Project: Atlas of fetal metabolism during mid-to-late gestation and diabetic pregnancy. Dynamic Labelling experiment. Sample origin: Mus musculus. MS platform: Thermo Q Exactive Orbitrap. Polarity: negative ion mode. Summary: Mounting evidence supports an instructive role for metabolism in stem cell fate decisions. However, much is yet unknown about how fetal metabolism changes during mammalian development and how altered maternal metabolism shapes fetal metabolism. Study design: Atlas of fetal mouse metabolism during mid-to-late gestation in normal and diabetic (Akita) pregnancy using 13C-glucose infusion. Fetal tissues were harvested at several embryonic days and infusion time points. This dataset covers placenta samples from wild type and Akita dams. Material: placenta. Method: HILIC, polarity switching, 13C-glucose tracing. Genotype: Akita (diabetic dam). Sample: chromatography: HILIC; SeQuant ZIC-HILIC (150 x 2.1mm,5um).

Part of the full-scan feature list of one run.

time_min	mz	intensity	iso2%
0.27	290.028	3.4e4	-
0.33	312.913	1.6e5	-
0.33	102.988	6.4e3	-
0.33	554.803	6.3e3	-
0.33	494.837	6.2e3	-
0.33	172.991	5.7e3	-
0.44	197.092	6.8e3	-
0.44	124.039	5.9e3	-
0.44	236.123	5.6e3	-
0.44	556.792	5.6e3	-
0.55	123.018	6.8e3	-
0.55	225.075	5.7e3	-
0.55	313.163	5.0e3	-
0.61	162.029	5.8e3	-
0.61	197.153	5.5e3	-
0.61	115.050	5.2e3	-
0.67	175.061	6.0e3	-
0.67	151.050	5.5e3	-
0.78	108.044	6.2e3	-
0.78	133.039	4.9e3	-
0.84	161.044	6.7e3	-
0.84	182.930	6.6e3	-
0.84	139.075	6.1e3	-
0.84	352.002	6.0e3	-
0.84	146.034	5.7e3	-
0.84	123.044	5.5e3	-
0.84	137.059	5.2e3	-
0.89	142.049	7.1e3	-
0.89	182.970	6.1e3	-
0.89	297.045	5.3e3	-
0.95	498.816	1.7e4	-
0.95	88.047	6.1e3	-
0.95	187.132	6.0e3	-
0.95	235.133	5.8e3	-
0.95	207.101	5.1e3	-
1.00	541.903	9.3e3	-
1.00	647.867	7.3e3	-
1.00	182.971	6.1e3	-
1.00	331.972	5.9e3	-
1.06	288.886	2.9e4	-
1.06	354.857	2.4e4	-
1.06	118.950	2.1e4	-
1.06	295.889	2.1e4	-
1.06	394.849	2.0e4	-
1.06	564.788	1.2e4	-
1.06	401.853	1.2e4	-
1.06	297.886	8.4e3	-
1.06	99.956	7.1e3	-
1.06	710.745	7.1e3	-
1.06	325.154	5.5e3	-
1.12	246.897	1.2e5	-
1.12	286.889	8.2e4	-
1.12	352.860	6.9e4	-
1.12	246.056	5.6e4	-
1.12	196.064	2.7e4	-
1.12	182.922	2.4e4	-
1.12	83.961	1.9e4	-
1.12	134.893	1.1e4	-
1.12	475.932	1.0e4	-
1.12	262.871	1.0e4	-
1.12	410.819	9.1e3	-
1.12	76.957	8.2e3	-
1.12	132.866	8.1e3	-
1.12	120.947	8.0e3	-
1.12	200.888	7.7e3	-
1.12	500.814	7.6e3	-
1.12	140.932	7.0e3	-
1.12	150.888	6.8e3	-
1.12	604.780	6.7e3	-
1.12	118.898	6.5e3	-
1.12	420.168	5.3e3	-
1.18	180.925	6.8e4	-
1.18	248.894	4.2e4	-
1.18	458.824	3.5e4	-
1.18	369.968	1.6e4	-
1.18	329.976	1.4e4	-
1.18	460.821	1.2e4	-
1.18	198.891	1.1e4	-
1.18	158.943	9.9e3	-
1.18	344.847	8.5e3	-
1.18	226.008	8.5e3	-
1.18	193.049	6.8e3	-
1.18	160.013	5.4e3	-
1.18	393.955	5.3e3	-
1.23	392.853	5.1e4	-
1.23	248.053	2.1e4	-
1.23	94.924	1.9e4	-
1.23	189.925	1.7e4	-
1.23	227.055	1.5e4	-
1.23	435.939	1.4e4	-
1.23	335.882	1.4e4	-
1.23	304.854	9.6e3	-
1.23	240.881	9.6e3	-
1.23	368.834	8.0e3	-
1.23	554.803	7.6e3	-
1.23	581.896	7.1e3	-
1.23	306.852	7.0e3	-
1.23	85.958	6.8e3	-
1.23	346.844	6.8e3	-
1.23	412.816	6.2e3	-
1.23	371.965	6.1e3	-
1.23	191.922	6.1e3	-
1.23	229.053	6.0e3	-
1.29	92.926	2.8e4	-
1.29	224.011	2.4e4	-
1.29	74.960	1.8e4	-
1.29	238.883	1.1e4	-
1.29	220.917	1.1e4	-
1.29	119.945	9.4e3	-
1.29	328.167	7.4e3	-
1.29	408.826	7.4e3	-
1.29	229.918	7.0e3	-
1.29	247.059	5.9e3	-
1.29	474.798	5.8e3	-
1.29	158.081	5.3e3	-
1.35	417.178	1.3e4	-
1.35	320.894	7.8e3	-
1.35	302.863	7.7e3	-
1.35	208.933	6.4e3	-
1.41	232.923	7.9e3	-
1.41	125.899	6.9e3	-
1.41	173.956	6.2e3	-
1.58	812.539	1.4e5	-
1.58	653.298	8.9e4	-
1.58	80.010	8.3e4	-
1.58	473.280	5.9e4	-
1.64	225.185	1.7e5	-
1.64	772.524	1.4e5	-
1.64	249.148	1.0e5	-
1.64	774.538	9.2e4	-
1.64	277.180	7.7e4	-
1.69	209.153	1.5e5	-
1.69	738.505	1.5e5	-
1.69	169.122	1.1e5	-
1.69	183.137	1.0e5	-
1.69	213.148	1.0e5	-
1.69	333.206	6.7e4	-
1.69	415.320	5.4e4	-
1.74	214.143	1.5e5	-
1.74	890.551	1.2e5	-
1.74	311.140	1.1e5	-
1.74	250.143	5.7e4	-
1.74	199.132	5.3e4	-
1.74	852.572	4.9e4	-
1.74	177.090	4.4e4	-
1.79	211.133	2.0e5	-
1.79	840.535	1.9e5	-
1.79	816.536	1.5e5	-
1.79	142.122	1.5e5	-
1.79	200.128	1.5e5	-
1.79	308.222	1.3e5	-
1.79	156.101	1.3e5	-
1.79	298.274	1.2e5	-
1.79	892.566	1.0e5	-
1.79	141.090	1.0e5	-
1.79	79.955	8.5e4	-
1.79	143.070	7.7e4	-
1.79	339.227	7.6e4	-
1.79	159.101	5.9e4	-
1.79	232.068	5.8e4	-
1.79	850.556	5.8e4	-
1.79	187.096	5.3e4	-
1.79	134.034	4.9e4	-
1.79	285.206	4.8e4	-
1.79	828.572	4.6e4	-
1.79	93.730	3.9e4	-
1.84	431.133	1.6e5	-
1.84	226.180	1.4e5	-
1.84	107.049	1.3e5	-
1.84	283.189	1.0e5	-
1.84	826.556	8.7e4	-
1.84	107.035	6.9e4	-
1.84	173.117	5.3e4	-
1.84	221.153	5.2e4	-
1.84	854.587	4.3e4	-
1.84	169.085	4.2e4	-
1.88	616.468	1.7e5	-
1.88	171.101	1.5e5	-
1.88	151.038	9.7e4	-
1.88	198.149	7.4e4	-
1.88	127.075	7.3e4	-
1.88	84.841	5.0e4	-
1.88	213.076	2.9e4	-
1.93	568.359	1.5e5	-
1.93	184.133	1.2e5	-
1.93	419.255	1.0e5	-
1.93	99.044	8.8e4	-
1.93	196.133	7.9e4	-
1.93	155.070	7.7e4	-
1.93	183.101	6.1e4	-
1.93	160.096	5.9e4	-
1.93	199.096	5.2e4	-
1.99	378.240	1.9e5	-
1.99	149.059	1.8e5	-
1.99	184.096	1.1e5	-
1.99	381.202	1.0e5	-
1.99	483.114	9.6e4	-
1.99	113.059	7.3e4	-
1.99	157.085	7.1e4	-
1.99	299.258	4.2e4	-
2.04	93.033	1.7e5	-
2.04	136.039	1.4e5	-
2.04	347.221	1.2e5	-
2.04	197.153	9.0e4	-
2.04	200.172	5.0e4	-
2.04	146.081	4.1e4	-
2.04	145.122	3.5e4	-
2.04	226.107	3.4e4	-
2.09	144.044	1.4e5	-
2.09	185.117	1.2e5	-
2.09	188.034	1.1e5	-
2.09	201.112	1.1e5	-
2.09	156.065	1.1e5	-
2.09	99.007	9.8e4	-
2.09	152.070	7.8e4	-
2.09	237.090	7.8e4	-
2.09	128.034	6.3e4	-
2.09	170.081	5.4e4	-
2.09	159.065	3.7e4	-
2.09	96.987	3.5e4	-
2.09	173.044	3.1e4	-
2.09	123.055	3.0e4	-
2.09	112.039	2.8e4	-
2.09	272.017	2.6e4	-
2.09	99.924	2.1e4	-
2.15	440.858	1.2e5	-
2.15	277.923	1.2e5	-
2.15	312.913	8.9e4	-
2.15	237.931	7.5e4	-
2.15	138.054	7.4e4	-
2.15	268.923	7.1e4	-
2.15	506.829	5.4e4	-
2.15	483.945	4.8e4	-
2.15	612.793	4.7e4	-
2.15	194.904	4.5e4	-
2.15	347.884	4.0e4	-
2.15	166.060	3.5e4	-
2.15	283.081	3.5e4	-
2.15	367.880	3.0e4	-
2.15	290.028	2.8e4	-
2.15	168.057	2.5e4	-
2.15	120.055	2.5e4	-
2.15	232.923	1.6e4	-
2.20	172.956	1.4e5	-
2.20	154.946	1.1e5	-
2.20	312.010	8.5e4	-
2.20	377.981	8.3e4	-
2.20	417.973	6.1e4	-
2.20	253.129	5.0e4	-
2.20	166.045	2.7e4	-
2.20	241.072	1.9e4	-
2.20	383.887	1.2e4	-
2.25	210.006	9.2e4	-
2.25	132.922	3.9e4	-
2.25	74.989	3.0e4	-
2.25	134.971	1.7e4	-
2.25	361.002	1.5e4	-
2.25	166.062	1.0e4	-
2.25	253.926	9.3e3	-
2.31	194.011	1.6e5	-
2.31	392.853	3.0e4	-
2.31	329.976	1.4e4	-
2.31	337.201	7.9e3	-
2.36	246.897	7.8e4	-
2.36	177.021	4.6e4	-
2.36	196.064	2.3e4	-
2.36	231.076	1.9e4	-
2.36	227.055	1.3e4	-
2.36	93.000	1.1e4	-
2.36	74.960	1.0e4	-
2.36	394.849	1.0e4	-
2.36	192.032	9.9e3	-
2.36	71.012	7.9e3	-
2.42	202.049	1.0e5	-
2.42	286.889	5.1e4	-
2.42	246.056	4.7e4	-
2.42	134.863	3.2e4	-
2.42	127.050	2.6e4	-
2.42	132.928	2.6e4	-
2.42	248.053	1.8e4	-
2.42	458.824	1.6e4	-
2.42	120.995	1.6e4	-
2.42	295.889	1.6e4	-
2.42	354.857	1.5e4	-
2.42	369.968	1.4e4	-
2.42	208.933	1.3e4	-
2.42	262.871	1.2e4	-
2.42	83.961	1.1e4	-
2.42	82.040	9.2e3	-
2.47	123.900	1.3e5	-
2.47	116.933	1.1e5	-
2.47	130.930	6.1e4	-
2.47	132.866	5.9e4	-
2.47	125.899	5.2e4	-
2.47	352.860	4.3e4	-
2.47	288.886	1.9e4	-
2.47	96.983	1.6e4	-
2.47	118.950	1.5e4	-
2.47	189.925	1.2e4	-
2.53	248.894	2.7e4	-
2.53	169.016	1.6e4	-
2.53	182.922	1.6e4	-
2.53	94.924	1.3e4	-
2.53	156.011	1.3e4	-
2.53	435.939	1.0e4	-
2.53	163.111	9.5e3	-
2.59	277.058	5.8e4	-
2.59	180.925	4.9e4	-
2.59	224.011	1.9e4	-
2.59	279.056	1.6e4	-
2.59	92.926	1.6e4	-
2.59	198.039	1.2e4	-
2.59	199.005	1.0e4	-
2.59	368.834	8.3e3	-
2.64	241.082	6.1e4	-
2.64	417.178	1.6e4	-
2.64	263.064	1.5e4	-
2.64	94.982	1.3e4	-
2.70	149.034	1.4e4	-
2.70	158.059	1.1e4	-
2.70	291.199	1.0e4	-
2.70	109.940	7.9e3	-
2.70	302.863	7.6e3	-
2.70	183.137	6.7e3	-
2.75	226.047	1.6e4	-
2.75	126.037	1.4e4	-
2.75	136.990	1.3e4	-
2.75	182.987	9.2e3	-
2.75	305.214	8.6e3	-
2.75	173.117	7.4e3	-
2.81	89.041	1.3e4	-
2.81	222.076	1.1e4	-
2.81	189.970	9.8e3	-
2.81	116.919	8.1e3	-
2.87	154.997	3.5e4	-
2.87	179.034	3.3e4	-
2.87	151.050	2.8e4	-
2.87	208.027	1.9e4	-
2.87	277.183	9.8e3	-
2.92	132.011	1.1e5	-
2.92	113.034	3.6e4	-
2.92	143.045	3.2e4	-
2.92	252.086	2.9e4	-
2.92	168.998	2.2e4	-
2.92	225.087	1.3e4	-
2.92	136.006	1.2e4	-
2.92	307.165	1.1e4	-
2.92	122.023	1.1e4	-
2.92	72.008	9.1e3	-
2.92	272.921	8.9e3	-
2.92	165.054	8.7e3	-
2.92	129.999	6.9e3	-
2.98	155.045	1.7e5	-
2.98	190.071	1.4e5	-
2.98	211.014	4.2e4	-
2.98	180.040	2.3e4	-
2.98	111.055	2.2e4	-
2.98	232.996	2.0e4	-
2.98	158.117	1.4e4	-
2.98	235.075	1.3e4	-
2.98	309.111	1.2e4	-
2.98	118.003	1.2e4	-
2.98	302.058	1.1e4	-
2.98	108.044	1.0e4	-
2.98	205.064	1.0e4	-
2.98	171.076	9.6e3	-
2.98	272.989	8.9e3	-
3.04	88.039	8.4e4	-
3.04	180.032	6.4e4	-
3.04	263.043	3.2e4	-
3.04	137.034	2.2e4	-
3.04	262.066	2.2e4	-
3.04	144.029	2.0e4	-
3.04	215.066	1.5e4	-
3.04	284.087	1.4e4	-
3.04	135.028	1.4e4	-
3.04	188.055	1.3e4	-
3.04	95.984	1.3e4	-
3.04	124.050	9.5e3	-
3.04	368.030	8.6e3	-
3.04	426.857	8.5e3	-
3.04	261.054	8.2e3	-
3.04	191.106	8.1e3	-
3.04	172.141	8.0e3	-
3.04	174.953	7.9e3	-
3.10	227.066	9.6e4	-
3.10	133.049	2.3e4	-
3.10	249.048	2.0e4	-
3.10	216.086	1.6e4	-
3.10	184.060	1.6e4	-
3.10	100.002	1.1e4	-
3.10	215.102	9.4e3	-
3.10	281.113	8.5e3	-
3.16	117.018	9.0e4	-
3.16	238.086	8.6e4	58
3.16	129.018	7.4e4	-
3.16	189.002	5.4e4	-
3.16	187.998	4.6e4	-
3.16	174.054	3.0e4	-
3.16	194.096	2.4e4	-
